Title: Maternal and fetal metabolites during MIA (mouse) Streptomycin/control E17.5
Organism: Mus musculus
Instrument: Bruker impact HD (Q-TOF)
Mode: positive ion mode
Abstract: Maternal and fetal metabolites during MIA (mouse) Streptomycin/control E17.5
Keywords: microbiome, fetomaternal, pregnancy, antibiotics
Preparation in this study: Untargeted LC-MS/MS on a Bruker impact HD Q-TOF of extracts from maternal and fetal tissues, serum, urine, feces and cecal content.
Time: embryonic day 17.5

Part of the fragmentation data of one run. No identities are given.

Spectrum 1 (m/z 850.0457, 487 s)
> 112.0377,75
> 182.9666,65
> 243.9495,93
> 266.9420,111
> 319.9394,65
> 339.9279,75
> 355.9611,80
> 431.8497,88
> 431.9503,62
> 448.7157,88
> 466.6674,62
> 469.2729,65
> 543.9620,65
> 561.5631,65
> 608.4390,62
> 675.9926,91
> 681.5301,62
> 714.5056,88
> 808.0052,999
> 809.0075,186
> 810.0266,91
> 850.0443,248

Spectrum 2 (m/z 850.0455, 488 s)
> 88.0463,108
> 144.0233,45
> 155.9794,50
> 160.0076,52
> 235.0277,50
> 315.9314,45
> 319.9169,71
> 347.9916,52
> 348.9680,54
> 364.2908,50
> 439.3066,45
> 451.9495,84
> 600.6603,78
> 675.9826,136
> 676.9918,93
> 764.6213,69
> 773.7483,48
> 802.4772,58
> 807.8981,78
> 807.9990,999
> 809.0016,180
> 850.0493,229

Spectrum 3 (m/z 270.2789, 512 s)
> 132.8596,39
> 132.9890,75
> 136.0060,96
> 215.1368,96
> 266.1426,72
> 268.3139,45
> 270.2770,999

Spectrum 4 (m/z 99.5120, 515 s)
> 74.9352,251
> 87.0038,203
> 88.0034,999
> 89.0021,251
> 97.0095,461

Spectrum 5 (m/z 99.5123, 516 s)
> 88.0012,236
> 88.6364,149
> 90.5023,174
> 97.0087,999
> 98.0064,343
> 99.5120,722

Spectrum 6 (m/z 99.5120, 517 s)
> 79.0224,91
> 88.0041,406
> 91.0278,155
> 97.0101,999

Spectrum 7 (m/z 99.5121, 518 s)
> 88.0014,241
> 97.0097,999
> 98.0077,147

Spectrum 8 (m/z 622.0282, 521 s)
> 159.1320,59
> 166.9577,51
> 236.1527,48
> 274.9361,53
> 331.9410,44
> 371.9634,95
> 373.9474,55
> 392.8821,76
> 415.4289,48
> 419.7412,44
> 431.7058,55
> 483.6873,46
> 485.2995,44
> 520.0110,57
> 539.9988,46
> 557.6860,53
> 590.5611,72
> 596.0048,46
> 619.3683,164
> 619.4242,51
> 620.3705,88
> 622.0305,999

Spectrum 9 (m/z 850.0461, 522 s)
> 173.9843,39
> 176.9897,42
> 195.0831,64
> 248.9119,85
> 271.0239,50
> 320.9325,45
> 343.9337,39
> 359.2363,47
> 359.9490,70
> 403.7516,45
> 425.0346,35
> 516.1935,47
> 569.3876,50
> 575.0895,40
> 579.5927,37
> 675.9949,119
> 795.1881,40
> 807.9966,999
> 808.9975,200
> 830.7054,39
> 838.5598,37
> 850.0462,359

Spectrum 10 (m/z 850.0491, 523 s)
> 180.0842,46
> 215.0722,50
> 226.9101,48
> 243.9385,85
> 246.9074,79
> 249.9068,51
> 271.2012,50
> 305.9755,38
> 320.9174,51
> 469.9701,43
> 563.9683,44
> 590.7249,39
> 636.4363,39
> 652.4212,50
> 674.5104,50
> 807.8453,60
> 808.0012,999
> 808.1215,39
> 809.0061,178
> 810.6404,44
> 847.5998,44
> 850.0430,444

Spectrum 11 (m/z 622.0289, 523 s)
> 247.9328,58
> 292.3013,51
> 300.8364,55
> 308.8021,67
> 317.2872,72
> 342.8136,58
> 343.9261,53
> 409.7760,53
> 415.9601,63
> 443.2476,51
> 455.9850,67
> 456.8079,53
> 461.8460,94
> 477.9678,55
> 478.9655,72
> 514.7559,77
> 539.9937,108
> 550.6539,58
> 574.6722,53
> 593.5173,58
> 619.3651,188
> 622.0277,999

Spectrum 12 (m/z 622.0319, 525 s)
> 155.0157,52
> 165.9427,97
> 190.9034,52
> 192.9650,56
> 208.9281,52
> 212.9098,50
> 227.9844,72
> 245.9327,58
> 331.9516,130
> 332.9371,50
> 349.9498,60
> 351.9723,60
> 393.9668,85
> 457.9743,68
> 475.9821,60
> 477.9883,163
> 498.6049,64
> 540.0025,62
> 597.5687,54
> 618.4985,52
> 619.3790,132
> 622.0278,999

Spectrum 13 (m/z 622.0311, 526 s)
> 107.9653,70
> 140.9568,82
> 146.9705,76
> 238.8636,82
> 287.9417,95
> 297.0128,70
> 374.6679,111
> 394.9803,180
> 398.8539,73
> 404.7159,136
> 450.7415,101
> 539.9957,117
> 563.0450,89
> 602.0421,79
> 605.3830,76
> 618.3818,76
> 619.3005,92
> 619.3518,95
> 619.3873,101
> 620.3629,85
> 620.3836,76
> 622.0259,999

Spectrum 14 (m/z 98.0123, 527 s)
> 83.9951,236
> 88.0036,999
> 92.9997,370

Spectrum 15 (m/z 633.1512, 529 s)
> 224.0603,58
> 225.0467,34
> 225.0704,29
> 229.0273,29
> 285.0153,26
> 287.0138,62
> 322.7945,27
> 355.0630,50
> 356.0733,25
> 357.0686,85
> 358.0682,34
> 371.0988,68
> 372.0992,71
> 373.1014,93
> 374.1012,64
> 430.7524,30
> 447.1192,41
> 449.1100,29
> 611.7083,36
> 630.4736,35
> 631.3972,31
> 633.1525,999

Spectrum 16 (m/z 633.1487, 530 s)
> 91.0593,19
> 223.0495,20
> 225.0388,24
> 225.0641,28
> 226.0431,31
> 227.0436,24
> 285.0109,25
> 300.0685,35
> 303.0520,24
> 356.0806,22
> 357.0645,54
> 361.0355,21
> 371.1002,40
> 372.0974,109
> 373.1055,158
> 375.0764,19
> 445.1095,21
> 446.1021,20
> 447.1165,20
> 579.1147,24
> 630.4614,28
> 633.1514,999

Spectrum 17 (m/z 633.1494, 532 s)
> 87.0416,30
> 149.0443,34
> 223.0545,28
> 225.0618,46
> 226.0454,21
> 227.0465,24
> 258.1631,21
> 287.0003,19
> 288.0075,18
> 300.0553,31
> 338.2577,18
> 355.0703,51
> 356.0690,31
> 357.0646,61
> 371.1011,52
> 372.0929,57
> 372.1412,17
> 373.0959,89
> 374.1111,48
> 391.1179,17
> 631.4139,20
> 633.1487,999

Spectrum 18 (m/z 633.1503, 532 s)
> 87.0426,25
> 208.9193,26
> 223.0609,44
> 224.0681,43
> 225.0548,21
> 227.0446,30
> 281.0481,26
> 283.0527,25
> 299.0779,38
> 301.0533,20
> 355.0652,37
> 357.0688,50
> 371.1018,30
> 372.1023,30
> 373.0999,124
> 375.0940,24
> 420.2697,24
> 433.7910,27
> 448.1155,36
> 607.0555,22
> 630.4530,20
> 633.1487,999

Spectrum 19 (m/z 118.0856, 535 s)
> 75.9245,28
> 92.9464,42
> 96.9392,32
> 118.0847,999

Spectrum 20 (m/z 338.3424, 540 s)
> 82.0709,96
> 83.0849,79
> 97.0655,72
> 111.0785,72
> 156.9975,103
> 203.8788,58
> 214.8739,82
> 231.8502,72
> 242.8385,76
> 259.0995,65
> 289.2920,65
> 304.9199,62
> 310.8363,93
> 313.8228,38
> 315.8284,79
> 315.8567,65
> 317.8548,45
> 322.2823,86
> 322.3296,100
> 336.2241,55
> 338.3380,999

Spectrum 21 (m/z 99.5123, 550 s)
> 88.0039,863
> 89.0008,814
> 92.9475,333
> 93.9545,284
> 96.9918,444
> 97.0086,999

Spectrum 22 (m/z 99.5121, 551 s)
> 78.9978,150
> 88.0037,367
> 97.0087,999
> 98.0071,408

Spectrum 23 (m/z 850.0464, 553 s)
> 113.0601,131
> 162.9154,122
> 192.9000,118
> 212.9061,181
> 234.0691,181
> 248.9118,136
> 299.9250,280
> 401.9971,136
> 404.6884,118
> 431.9435,208
> 448.7097,158
> 507.1676,136
> 583.5693,127
> 675.9781,149
> 693.9979,221
> 786.0028,131
> 797.0132,122
> 802.5746,149
> 808.0009,999
> 809.0173,330
> 846.5681,145
> 850.0472,818

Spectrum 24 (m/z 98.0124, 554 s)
> 88.0030,999
> 88.0278,352

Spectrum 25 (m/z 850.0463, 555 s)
> 126.9765,62
> 136.9829,59
> 173.9896,62
> 182.9651,64
> 227.9273,59
> 228.9104,57
> 289.9423,64
> 340.7702,62
> 449.9887,62
> 477.9236,67
> 491.9753,59
> 520.5304,59
> 535.8589,71
> 543.8853,81
> 640.3007,67
> 748.4741,62
> 807.8580,112
> 808.0021,999
> 809.0024,140
> 809.0361,159
> 846.6600,59
> 850.0372,245

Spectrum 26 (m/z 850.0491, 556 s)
> 184.0721,72
> 184.8874,89
> 190.9986,78
> 198.9658,97
> 204.9946,78
> 299.9305,86
> 339.9417,100
> 432.9538,75
> 462.0044,75
> 466.6991,97
> 485.6737,69
> 502.9971,86
> 523.9541,69
> 675.9821,161
> 791.5837,92
> 807.8334,75
> 807.9951,999
> 808.2501,94
> 809.0027,252
> 810.0226,94
> 846.5942,114
> 850.0504,330

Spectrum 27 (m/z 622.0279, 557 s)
> 80.9792,95
> 99.0791,73
> 175.1328,138
> 195.9064,70
> 204.9613,68
> 206.1420,84
> 207.1371,68
> 208.9711,70
> 212.9192,79
> 238.9142,65
> 289.9423,70
> 290.9189,70
> 302.9565,65
> 371.7239,81
> 411.9777,130
> 455.9785,89
> 525.6762,70
> 540.0058,114
> 556.6912,79
> 598.4559,79
> 619.3577,138
> 622.0286,999

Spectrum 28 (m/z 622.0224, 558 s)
> 99.0829,79
> 117.0912,91
> 157.1215,108
> 162.9072,59
> 175.1305,74
> 190.8974,89
> 209.9203,64
> 235.1584,57
> 243.9406,101
> 254.8040,71
> 264.1872,62
> 282.2737,62
> 301.1999,57
> 427.2649,81
> 552.0911,59
> 555.6719,84
> 580.4244,64
> 584.8134,69
> 619.3107,89
> 619.3762,261
> 619.4359,71
> 622.0272,999

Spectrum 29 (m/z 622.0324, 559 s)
> 99.0702,59
> 144.0030,79
> 177.0787,59
> 186.9592,62
> 190.9071,81
> 215.1672,56
> 233.1769,76
> 235.0241,81
> 289.9467,59
> 369.2136,70
> 371.2277,62
> 457.9861,73
> 471.5358,76
> 477.0541,76
> 516.7636,59
> 540.0161,67
> 555.6046,93
> 588.3870,65
> 619.3610,317
> 619.4103,126
> 620.3563,84
> 622.0331,999

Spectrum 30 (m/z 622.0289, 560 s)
> 117.0883,118
> 206.1430,136
> 208.9707,113
> 215.1629,136
> 225.9339,113
> 233.1768,118
> 235.1769,181
> 241.9440,145
> 245.9495,118
> 250.2130,194
> 266.9213,118
> 315.0265,136
> 361.9531,136
> 411.9818,267
> 414.9452,136
> 435.8250,127
> 449.7813,127
> 475.9899,108
> 558.0349,136
> 587.3761,145
> 619.3718,267
> 622.0279,999
